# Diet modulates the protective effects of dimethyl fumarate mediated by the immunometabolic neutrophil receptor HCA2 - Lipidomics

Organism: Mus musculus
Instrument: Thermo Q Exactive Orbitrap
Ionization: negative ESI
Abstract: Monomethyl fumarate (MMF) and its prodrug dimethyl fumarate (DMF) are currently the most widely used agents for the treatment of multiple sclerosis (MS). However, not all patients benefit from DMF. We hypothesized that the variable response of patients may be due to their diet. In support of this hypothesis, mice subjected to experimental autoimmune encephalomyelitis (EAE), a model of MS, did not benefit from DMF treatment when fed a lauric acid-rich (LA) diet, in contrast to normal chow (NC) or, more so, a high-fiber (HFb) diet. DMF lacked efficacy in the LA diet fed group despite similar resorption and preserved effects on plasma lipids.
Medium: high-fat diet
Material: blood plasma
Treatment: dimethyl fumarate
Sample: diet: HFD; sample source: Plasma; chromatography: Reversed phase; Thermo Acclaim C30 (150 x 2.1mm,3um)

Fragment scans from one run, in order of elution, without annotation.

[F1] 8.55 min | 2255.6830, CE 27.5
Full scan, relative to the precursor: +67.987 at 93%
MZ	relative abundance
687.545	10000
688.541	1946
2145.998	1237
838.716	1064
284.287	991
233.258	661

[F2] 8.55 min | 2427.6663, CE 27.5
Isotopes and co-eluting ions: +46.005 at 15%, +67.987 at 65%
MZ	relative abundance
687.541	10000
2047.661	4382
1226.026	4365
1541.695	4182
878.523	3757
994.737	3757
472.456	3137
493.791	3091
399.939	2815

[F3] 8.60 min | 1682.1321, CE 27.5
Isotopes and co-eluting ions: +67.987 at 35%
MZ	relative abundance
327.234	10000
283.244	3325
790.543	3157
281.249	3076
816.558	2515
255.232	2375
722.617	1689
438.921	1598
1129.228	1475
1159.948	1382

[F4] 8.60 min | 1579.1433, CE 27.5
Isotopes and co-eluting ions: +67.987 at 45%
MZ	relative abundance
687.544	10000
688.549	6450
168.043	1782
327.232	1271
426.930	880
332.469	806
231.768	761
277.478	709
220.576	696
172.373	685

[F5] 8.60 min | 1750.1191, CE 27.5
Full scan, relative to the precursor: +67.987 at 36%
MZ	relative abundance
1031.561	10000
1315.696	9326
457.843	7051
204.793	6519
144.038	6108
204.772	5542
124.158	5005

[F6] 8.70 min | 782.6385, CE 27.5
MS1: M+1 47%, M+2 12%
MZ	relative abundance
722.617	10000
168.044	4578
78.959	1305
91.974	262

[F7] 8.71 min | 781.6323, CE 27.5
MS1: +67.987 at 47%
MZ	relative abundance
721.612	10000
168.044	3403
78.959	1462
91.978	1384
91.972	800
88.982	544
500.812	541
330.313	498
263.183	485
254.171	462

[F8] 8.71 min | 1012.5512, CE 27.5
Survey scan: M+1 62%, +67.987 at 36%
MZ	relative abundance
91.977	10000
112.987	6611
91.972	5703
500.416	3923
998.051	3669
405.684	3604
496.864	3506

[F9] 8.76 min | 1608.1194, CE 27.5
MZ	relative abundance
303.233	10000
255.233	3875
766.540	3098
480.310	1082
259.243	537
224.070	236
168.044	224

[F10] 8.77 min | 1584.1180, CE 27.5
MZ	relative abundance
281.249	10000
303.233	9976
255.233	5732
742.550	5132
253.217	4788
766.539	3618
279.233	3481
480.309	1628
259.242	1131
1080.944	1046

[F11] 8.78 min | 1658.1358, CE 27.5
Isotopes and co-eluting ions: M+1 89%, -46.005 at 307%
MZ	relative abundance
303.233	10000
327.234	8657
1012.637	5142
474.083	4905
283.243	4749
439.641	4363
662.051	4316
456.270	4075
255.234	3723
203.006	3655

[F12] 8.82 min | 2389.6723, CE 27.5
MZ	relative abundance
303.233	10000
766.540	4834
255.233	4023
480.310	1052
767.544	896
304.236	867
259.243	625
462.301	253
256.237	248
224.070	226

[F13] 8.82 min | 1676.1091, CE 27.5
MZ	relative abundance
303.233	10000
255.233	5972
1605.467	2971
295.057	2910
921.564	2759
539.135	2532
551.772	2515
950.955	2487
285.514	2097
231.251	1820

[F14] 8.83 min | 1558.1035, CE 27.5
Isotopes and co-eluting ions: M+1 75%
MZ	relative abundance
303.233	10000
255.233	8711
253.218	8184
716.526	4485
766.538	3882
480.312	1843
1324.442	1151
591.745	1121
533.890	993
340.705	941

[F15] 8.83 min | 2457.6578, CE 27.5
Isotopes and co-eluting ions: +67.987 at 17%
MZ	relative abundance
303.234	10000
766.539	4478
255.234	3569
1370.729	2866
659.296	2573
661.358	2539
845.429	2360
456.537	2246
462.637	2203
203.850	2100

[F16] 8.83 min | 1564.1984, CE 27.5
MZ	relative abundance
723.622	10000
722.618	8862
727.724	4136
1351.551	3818
1026.706	3811
717.522	3416
946.795	3352
328.838	2610
205.337	2412
163.326	2139

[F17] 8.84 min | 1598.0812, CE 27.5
MZ	relative abundance
303.234	10000
255.233	5327
766.548	3916
1128.643	2489
391.966	2190
628.217	2168
373.311	1935
401.369	1769
135.029	1353
122.949	1039

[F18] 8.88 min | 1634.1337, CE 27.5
MZ	relative abundance
303.233	10000
281.249	2295
255.233	1956
766.541	1873
792.557	1652
259.243	679
480.310	501
506.326	481

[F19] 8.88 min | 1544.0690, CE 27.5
MZ	relative abundance
255.233	10000
327.235	9727
283.244	4507
1258.808	2681
406.144	2644
450.359	2368
897.446	2163
183.134	1780
107.925	1730

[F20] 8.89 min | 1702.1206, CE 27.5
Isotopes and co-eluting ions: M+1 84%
MZ	relative abundance
303.233	10000
1557.108	8105
998.168	6377
426.915	6104
836.661	5669
440.334	5474
499.946	4829
298.652	4417
249.035	4314
190.414	4160

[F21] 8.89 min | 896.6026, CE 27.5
MZ	relative abundance
89.025	10000
112.987	7334
91.977	5640
91.971	1896
303.232	1855
646.118	975
278.703	937
113.990	913
301.273	864
428.804	791

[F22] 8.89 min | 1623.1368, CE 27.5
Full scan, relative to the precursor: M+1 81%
MZ	relative abundance
303.233	10000
255.233	4937
1589.198	3347
1544.313	3123
700.978	2910
739.242	2759
503.121	2502
162.154	1859
148.730	1581

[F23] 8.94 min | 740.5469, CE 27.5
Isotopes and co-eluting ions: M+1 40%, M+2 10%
MZ	relative abundance
288.293	10000
241.218	3611
740.547	1144
152.997	697
91.974	471
469.257	369
171.008	270

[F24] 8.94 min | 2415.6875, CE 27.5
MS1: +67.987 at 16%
MZ	relative abundance
303.233	10000
766.541	3018
255.233	2725
792.556	1620
281.249	1373
480.310	908
259.243	672
304.236	662
767.542	545
506.321	311

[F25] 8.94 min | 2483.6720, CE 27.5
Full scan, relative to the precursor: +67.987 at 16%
MZ	relative abundance
303.233	10000
1476.407	6035
1145.924	5723
278.433	3997
283.140	3552
249.038	3308
180.328	3069

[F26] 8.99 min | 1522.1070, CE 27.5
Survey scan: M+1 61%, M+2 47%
MZ	relative abundance
288.293	10000
289.296	4895
740.549	4043
1082.248	3633
347.727	3555
199.813	3340
274.420	3269
171.489	3137
109.337	2639

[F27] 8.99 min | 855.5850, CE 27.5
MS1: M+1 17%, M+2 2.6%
MZ	relative abundance
304.236	10000
303.233	6699
305.239	6182
282.252	4651
281.249	3494
283.256	2561
306.242	1630
260.247	872
795.552	695
91.972	643

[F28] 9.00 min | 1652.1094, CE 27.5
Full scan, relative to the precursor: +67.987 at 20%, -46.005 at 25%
MZ	relative abundance
389.105	10000
674.253	9536
372.005	9414
279.236	9097
542.882	8652
283.409	8516
378.767	8511
304.662	8374
300.285	7651
224.228	6968

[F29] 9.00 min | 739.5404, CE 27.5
MZ	relative abundance
287.286	10000
91.977	4722
241.218	3054
152.998	638
509.191	497
640.731	405
93.955	379
287.255	289

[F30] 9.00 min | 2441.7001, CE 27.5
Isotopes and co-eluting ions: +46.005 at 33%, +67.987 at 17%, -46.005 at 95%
MZ	relative abundance
303.233	10000
1685.866	5205
1338.016	4587
1706.718	4500
957.072	4451
1363.109	4412
643.662	4377
642.772	3875
384.740	3867
561.216	3660

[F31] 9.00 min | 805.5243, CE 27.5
MZ	relative abundance
280.237	10000
279.233	7563
281.239	5869
256.237	3550
255.233	3142
257.240	1647
282.242	1582
745.549	1008
168.044	528
258.242	428

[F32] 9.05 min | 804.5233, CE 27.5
MZ	relative abundance
279.233	10000
280.236	9468
281.239	3850
255.233	3616
256.237	3279
744.548	1140
257.240	1109
91.978	548
168.044	542
481.315	415

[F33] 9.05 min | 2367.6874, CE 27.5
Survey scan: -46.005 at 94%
MZ	relative abundance
279.233	10000
303.233	4675
742.540	4614
255.233	3120
792.554	2213
281.249	1531
280.236	964
743.545	758
480.309	612
304.238	490

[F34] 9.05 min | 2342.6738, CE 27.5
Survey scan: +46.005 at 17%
MZ	relative abundance
279.233	10000
255.233	5869
303.233	4050
742.542	3672
766.537	2057
480.309	993
743.544	683
280.236	612
767.537	538
304.236	409

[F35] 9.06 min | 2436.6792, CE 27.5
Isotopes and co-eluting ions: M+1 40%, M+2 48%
MZ	relative abundance
405.504	10000
988.113	9990
174.828	8887
249.401	8110
264.079	7935
242.491	7231
205.816	6523

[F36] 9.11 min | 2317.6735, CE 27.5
MZ	relative abundance
279.233	10000
742.540	4673
255.233	3323
743.544	924
280.236	712
480.310	630
256.238	200

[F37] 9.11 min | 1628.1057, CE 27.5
MZ	relative abundance
112.987	10000
279.233	5449
255.233	2573
554.021	1157
323.756	979
285.193	942
245.248	920
278.419	906
310.550	842
249.262	818

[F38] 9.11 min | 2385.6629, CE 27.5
MZ	relative abundance
279.232	10000
742.542	3643
255.234	3252
1615.865	2732
1560.208	2673
385.003	2125
260.104	1848
309.179	1802
442.807	1782
280.235	1650

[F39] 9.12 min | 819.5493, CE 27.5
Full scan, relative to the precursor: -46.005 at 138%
MZ	relative abundance
61.988	10000
91.976	3137
279.233	2200
280.237	1306
281.241	1156
259.167	860
248.801	775
246.976	687
103.917	644

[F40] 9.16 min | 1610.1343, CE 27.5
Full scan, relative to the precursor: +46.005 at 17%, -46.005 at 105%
MZ	relative abundance
279.233	10000
303.233	9238
255.233	4714
281.249	3545
792.557	2583
742.543	2423
259.244	1118
766.546	1065
506.330	1042
1368.574	856

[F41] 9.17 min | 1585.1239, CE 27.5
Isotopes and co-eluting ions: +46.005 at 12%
MZ	relative abundance
279.233	10000
303.233	6426
255.234	5908
742.541	2917
766.541	2418
280.237	1467
304.236	1423
743.544	1313
256.235	1017
480.306	999

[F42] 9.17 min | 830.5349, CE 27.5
MZ	relative abundance
279.233	10000
280.237	9678
281.246	5874
282.252	4075
283.256	1641
770.560	1031
327.233	953
91.977	589
168.044	575
507.325	380

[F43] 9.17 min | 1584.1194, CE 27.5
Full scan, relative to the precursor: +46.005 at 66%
MZ	relative abundance
279.233	10000
303.233	8540
255.233	6992
742.537	3904
766.541	1708
480.308	1116
1520.796	880
1543.616	839
829.821	786
283.777	622

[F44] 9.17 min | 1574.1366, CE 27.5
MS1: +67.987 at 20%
MZ	relative abundance
279.233	10000
255.234	3086
742.539	2297
280.239	2203
743.538	1880
917.961	1833
1391.434	1639
1065.901	1584
1352.016	1576
1477.577	1573

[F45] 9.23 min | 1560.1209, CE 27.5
MZ	relative abundance
279.233	10000
742.540	3379
255.233	3025
480.309	727

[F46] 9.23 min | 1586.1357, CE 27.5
MZ	relative abundance
279.233	10000
281.249	2057
768.556	1846
742.540	1821
255.233	1710
480.311	334
506.325	318
168.044	207

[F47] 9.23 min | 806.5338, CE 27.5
MZ	relative abundance
303.233	10000
255.233	6162
91.973	5806
280.237	5684
327.233	4314
281.239	4258
279.233	3938
283.243	2686
282.241	1936
91.980	1741

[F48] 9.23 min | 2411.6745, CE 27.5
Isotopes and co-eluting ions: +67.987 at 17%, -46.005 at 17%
MZ	relative abundance
279.233	10000
742.536	4185
1641.766	3799
745.121	3782
719.024	3328
399.432	2476
288.289	2313

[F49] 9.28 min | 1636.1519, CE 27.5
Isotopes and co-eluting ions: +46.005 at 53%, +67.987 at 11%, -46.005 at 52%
MZ	relative abundance
303.233	10000
279.233	8926
281.248	3708
280.237	1682
1348.033	1613
304.234	1418
1614.787	1400
1090.239	1389
255.234	1365
762.677	1198

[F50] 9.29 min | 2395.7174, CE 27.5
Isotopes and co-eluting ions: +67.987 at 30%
MZ	relative abundance
279.233	10000
768.554	3979
281.249	3320
280.237	871
769.553	841
429.785	569
1166.734	537
1333.994	533
506.325	430
484.243	430

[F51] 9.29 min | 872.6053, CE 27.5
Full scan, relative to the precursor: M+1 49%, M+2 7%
MZ	relative abundance
89.025	10000
91.976	3936
112.987	1536
279.233	1533
281.249	682
442.195	510
346.679	485
150.131	443
502.543	432
74.070	404

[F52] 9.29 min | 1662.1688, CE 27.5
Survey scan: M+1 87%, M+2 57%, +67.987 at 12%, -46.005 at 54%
MZ	relative abundance
279.233	10000
303.233	9146
281.250	4207
768.556	2937
734.048	2932
661.755	2876
909.995	2769
307.265	2727
954.254	2627
378.680	2344

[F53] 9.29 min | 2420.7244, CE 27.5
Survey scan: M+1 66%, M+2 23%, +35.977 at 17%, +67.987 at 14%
MZ	relative abundance
279.233	10000
768.552	4595
281.250	3816
303.232	3447
1329.517	3096
1401.722	2878
1023.936	2722
568.524	2703
489.540	2408
398.900	2211

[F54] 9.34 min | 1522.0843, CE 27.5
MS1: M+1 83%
MZ	relative abundance
303.233	10000
281.250	2747
255.233	1354
259.243	878
764.512	823
1396.360	762
452.282	605
318.609	598
195.589	591
109.906	555

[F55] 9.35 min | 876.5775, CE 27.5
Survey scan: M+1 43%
MZ	relative abundance
91.975	10000
283.264	5137
281.225	3816
327.232	2502
281.253	2454
688.746	2246
354.316	2188
193.031	2086

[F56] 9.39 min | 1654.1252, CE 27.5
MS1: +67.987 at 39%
MZ	relative abundance
279.232	10000
1624.218	7891
472.983	6895
973.086	6172
340.250	5557
234.758	5024
162.897	4648
138.111	3850
154.594	3733
120.496	2974

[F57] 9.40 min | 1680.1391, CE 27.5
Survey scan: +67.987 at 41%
MZ	relative abundance
279.233	10000
854.151	6147
293.396	5620
625.341	5415
335.026	4680
232.941	4221
170.173	3679
144.661	3281
132.417	3218
125.471	2925

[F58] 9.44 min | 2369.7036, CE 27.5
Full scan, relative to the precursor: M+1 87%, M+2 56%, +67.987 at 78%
MZ	relative abundance
279.234	10000
868.940	4407
1350.228	4392
303.230	4197
359.857	3401
175.793	3398
248.219	3396
511.697	3372
212.399	2817
208.592	2546

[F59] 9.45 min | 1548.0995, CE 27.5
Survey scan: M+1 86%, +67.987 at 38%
MZ	relative abundance
303.234	10000
281.249	3945
1406.179	1698
1479.629	1632
764.523	1460
161.853	1337
339.383	1327
605.097	1316
152.653	1301
525.253	1295

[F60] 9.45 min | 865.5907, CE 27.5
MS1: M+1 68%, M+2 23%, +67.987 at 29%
MZ	relative abundance
112.987	10000
91.978	1488
327.233	1307
269.248	1059
91.972	912
270.252	883
328.237	576
783.165	497
621.178	481
159.848	475

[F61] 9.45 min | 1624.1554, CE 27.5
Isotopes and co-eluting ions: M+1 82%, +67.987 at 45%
MZ	relative abundance
112.986	10000
1210.409	8740
303.235	8696
1254.129	8647
617.433	8047
384.338	7012
241.331	6372
137.448	4365
141.212	4302

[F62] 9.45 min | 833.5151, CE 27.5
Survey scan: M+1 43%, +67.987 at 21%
MZ	relative abundance
303.234	10000
91.975	9092
304.238	7031
281.248	5947
282.252	5537
163.987	2415
788.043	2413
106.897	1932
193.949	1873

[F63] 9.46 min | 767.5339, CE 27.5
MZ	relative abundance
91.975	10000
304.236	9087
303.233	6992
288.293	4412
305.240	3799
255.234	3079
241.219	3052
574.740	2185
707.746	1978
141.000	1864

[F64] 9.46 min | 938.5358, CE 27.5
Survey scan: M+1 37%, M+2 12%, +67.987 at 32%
MZ	relative abundance
91.975	10000
112.987	7568
596.946	2229
704.784	2036
546.921	1727
150.989	1622

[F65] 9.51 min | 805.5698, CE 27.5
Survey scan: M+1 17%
MZ	relative abundance
91.975	10000
280.235	6089
279.233	4534
281.240	2432
257.239	2238
256.236	2213
286.041	1345
633.172	1338
341.859	1234
255.233	1203

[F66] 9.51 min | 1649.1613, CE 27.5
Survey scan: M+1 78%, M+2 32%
MZ	relative abundance
730.942	10000
640.193	9194
936.785	9028
270.253	7915
321.412	7139
117.100	4563

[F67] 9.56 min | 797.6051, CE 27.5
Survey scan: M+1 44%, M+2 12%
MZ	relative abundance
288.293	10000
241.218	3330
737.585	482
466.292	441
168.044	240

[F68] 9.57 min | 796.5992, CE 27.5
MZ	relative abundance
287.286	10000
241.218	3428
736.576	612
466.295	592
168.044	299
224.071	273

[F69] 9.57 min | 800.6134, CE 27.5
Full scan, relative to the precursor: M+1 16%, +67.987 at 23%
MZ	relative abundance
289.296	10000
288.292	7314
290.299	6089
91.974	4480
242.221	3940
241.217	2842
291.303	2385
243.223	1781
740.592	1353
244.224	875

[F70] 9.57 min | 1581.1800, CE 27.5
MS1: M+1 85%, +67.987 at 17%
MZ	relative abundance
288.293	10000
305.248	8726
737.586	5376
241.218	5283
279.233	3701
255.234	3362
768.555	3359
1211.914	2007
905.018	1498
1246.910	1489

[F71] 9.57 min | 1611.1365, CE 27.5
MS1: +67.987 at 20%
MZ	relative abundance
255.233	10000
279.233	9854
329.249	7358
280.237	3706
792.565	3591
645.110	3020
330.252	3015
778.901	2695
688.230	2642
345.744	2246

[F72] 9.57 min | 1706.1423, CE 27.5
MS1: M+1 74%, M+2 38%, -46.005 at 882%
MZ	relative abundance
885.544	10000
283.264	2930
303.232	2369
241.013	2222
1263.609	1776
866.073	1755
599.318	1687
528.548	1625
528.445	1599
649.212	1571

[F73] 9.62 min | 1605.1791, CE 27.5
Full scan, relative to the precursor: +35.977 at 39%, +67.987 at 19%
MZ	relative abundance
288.292	10000
329.249	7534
241.219	3684
255.233	3391
792.556	2832
737.585	2722
285.260	1447
480.310	1340
548.686	605
224.069	592

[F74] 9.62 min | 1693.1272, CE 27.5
MZ	relative abundance
885.551	10000
886.554	8135
283.264	4822
303.233	4651
241.012	4019
419.257	2120
581.310	2085
304.236	1115
284.267	1089
152.997	1028

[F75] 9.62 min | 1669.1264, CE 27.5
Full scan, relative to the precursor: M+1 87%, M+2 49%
MZ	relative abundance
885.550	10000
303.234	2510
283.264	2426
241.012	2170
581.310	1577
419.258	1483
152.997	558
223.001	482
885.726	378
297.037	368

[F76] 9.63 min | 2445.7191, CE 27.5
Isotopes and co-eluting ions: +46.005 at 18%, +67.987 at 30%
MZ	relative abundance
885.553	10000
303.233	2563
283.265	2234
241.013	2103
581.311	1456
886.564	1334
419.258	1081
305.247	875
2063.229	782
2074.256	753

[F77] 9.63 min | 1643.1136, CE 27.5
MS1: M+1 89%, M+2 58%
MZ	relative abundance
885.550	10000
303.233	2578
241.013	2292
283.264	2269
1112.520	1332
581.313	1327
419.258	1300
321.003	1119
243.533	852
163.198	825

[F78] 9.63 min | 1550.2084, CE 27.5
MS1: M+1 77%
MZ	relative abundance
288.293	10000
279.233	4695
241.218	4114
1256.867	2725
647.335	2625
973.104	2527
280.236	2336
701.056	2240
220.345	2013
408.470	1932

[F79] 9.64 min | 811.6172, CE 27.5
MZ	relative abundance
303.233	10000
304.237	8149
288.293	3113
464.316	1318
91.974	1284
465.320	965
751.550	818
241.219	712
259.242	508
446.302	436

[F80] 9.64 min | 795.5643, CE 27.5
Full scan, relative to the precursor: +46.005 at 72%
MZ	relative abundance
286.280	10000
91.973	9224
279.233	7900
305.248	5757
280.237	4585
168.045	4385
330.251	4092
306.251	3818
303.169	2832
241.215	2603

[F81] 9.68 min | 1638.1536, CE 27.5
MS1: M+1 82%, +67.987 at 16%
MZ	relative abundance
885.549	10000
283.264	2710
303.233	2450
305.248	1792
419.257	1527
241.012	1371
255.233	1230
581.310	878
330.253	856
279.234	654

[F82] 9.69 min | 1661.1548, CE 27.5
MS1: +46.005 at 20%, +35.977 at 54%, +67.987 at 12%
MZ	relative abundance
329.249	10000
255.233	6187
330.253	2173
285.258	2155
792.557	1952
480.310	1720
793.566	1653
481.316	1041
1124.791	1014
736.904	1010

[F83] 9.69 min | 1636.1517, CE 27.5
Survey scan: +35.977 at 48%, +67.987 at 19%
MZ	relative abundance
305.248	10000
329.249	8701
255.233	5825
279.233	3694
768.564	2913
480.307	2144
792.565	2096
1256.653	1792
1136.006	1786
585.337	1711

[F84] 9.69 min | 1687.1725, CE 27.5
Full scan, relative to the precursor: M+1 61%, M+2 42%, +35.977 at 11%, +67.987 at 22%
MZ	relative abundance
329.249	10000
330.253	2466
285.260	2308
281.248	2118
255.233	1932
792.555	1436
357.620	1108
912.210	1106
1523.000	1094
364.119	1042

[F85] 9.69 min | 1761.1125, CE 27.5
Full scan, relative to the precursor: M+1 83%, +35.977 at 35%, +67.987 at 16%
MZ	relative abundance
885.550	10000
303.232	3201
283.265	2051
241.013	1993
581.311	1593
1067.908	957
419.254	941
538.930	831
488.393	714
476.525	663

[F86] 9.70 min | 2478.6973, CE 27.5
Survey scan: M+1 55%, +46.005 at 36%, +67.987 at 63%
MZ	relative abundance
885.554	10000
886.551	4216
283.265	3523
241.012	2434
303.234	1932
1746.666	1891
2014.282	1597
946.062	1493
835.185	1472
581.311	1405

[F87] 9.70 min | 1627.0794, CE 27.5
MZ	relative abundance
886.559	10000
885.549	9785
241.013	3818
381.210	2883
209.249	2056
145.502	1724
130.017	1614
137.843	1593
126.201	1486

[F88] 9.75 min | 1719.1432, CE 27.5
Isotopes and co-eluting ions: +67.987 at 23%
MZ	relative abundance
885.552	10000
886.556	5493
303.232	3552
241.013	2986
283.264	2668
581.310	1880
419.258	1436
152.996	643
1701.921	627
297.037	599

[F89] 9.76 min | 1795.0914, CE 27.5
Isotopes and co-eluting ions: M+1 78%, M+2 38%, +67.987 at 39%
MZ	relative abundance
885.550	10000
886.548	7759
241.013	3821
283.264	3777
303.232	3464
1559.843	2197
1016.696	2061
628.852	1853
812.443	1729
419.259	1646

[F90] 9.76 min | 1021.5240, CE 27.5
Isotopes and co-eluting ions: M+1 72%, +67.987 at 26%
MZ	relative abundance
885.551	10000
91.974	5718
283.265	5303
303.233	3438
419.258	2339
440.935	2006
101.059	1677
123.892	1674
308.202	1631

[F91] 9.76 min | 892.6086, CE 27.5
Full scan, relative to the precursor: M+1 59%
MZ	relative abundance
329.248	10000
91.978	6875
281.249	5869
91.972	3347
358.688	2612
268.791	2437
232.810	1970

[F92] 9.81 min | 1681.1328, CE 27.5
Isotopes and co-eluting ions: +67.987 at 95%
MZ	relative abundance
885.551	10000
886.550	7920
303.233	6421
283.265	6177
1338.226	5000
1602.908	4524
361.836	4082
1014.246	4028
356.412	3999
515.444	3770

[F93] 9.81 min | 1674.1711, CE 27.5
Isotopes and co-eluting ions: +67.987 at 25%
MZ	relative abundance
1300.615	10000
329.247	9336
303.232	8755
1013.967	8140
242.063	5854
252.014	5762
255.355	5679
192.163	5156
143.475	4604
115.070	4280

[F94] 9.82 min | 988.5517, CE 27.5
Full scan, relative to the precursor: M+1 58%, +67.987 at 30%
MZ	relative abundance
112.987	10000
91.973	4546
596.988	1444
364.427	1204
622.472	1174

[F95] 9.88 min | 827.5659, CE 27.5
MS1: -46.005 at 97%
MZ	relative abundance
303.233	10000
304.237	5874
255.234	3481
91.972	2410
256.237	1638
103.947	1154
277.335	1100

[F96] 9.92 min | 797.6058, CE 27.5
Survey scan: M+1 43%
MZ	relative abundance
288.293	10000
241.218	3237
737.585	562
466.293	363
168.044	264
91.973	260

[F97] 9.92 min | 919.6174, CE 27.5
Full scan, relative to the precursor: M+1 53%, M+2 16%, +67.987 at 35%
MZ	relative abundance
112.987	10000
791.611	1525
91.977	1164
707.306	389
685.347	383
168.045	351
515.581	342
548.316	336
144.918	325

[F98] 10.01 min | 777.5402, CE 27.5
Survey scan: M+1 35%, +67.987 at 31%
MZ	relative abundance
288.293	10000
241.219	2576
91.977	1436
709.557	804
327.332	526

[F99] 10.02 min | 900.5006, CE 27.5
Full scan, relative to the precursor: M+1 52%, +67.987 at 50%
MZ	relative abundance
329.248	10000
255.234	4958
91.974	4119
764.533	2710
91.979	1976
285.261	1766
327.654	1746
637.850	1470
583.298	1343
293.891	1246

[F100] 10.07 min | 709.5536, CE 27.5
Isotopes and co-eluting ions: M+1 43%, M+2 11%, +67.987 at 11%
MZ	relative abundance
288.293	10000
241.218	3350
140.013	321
91.978	289
196.039	241
709.555	238
438.260	212
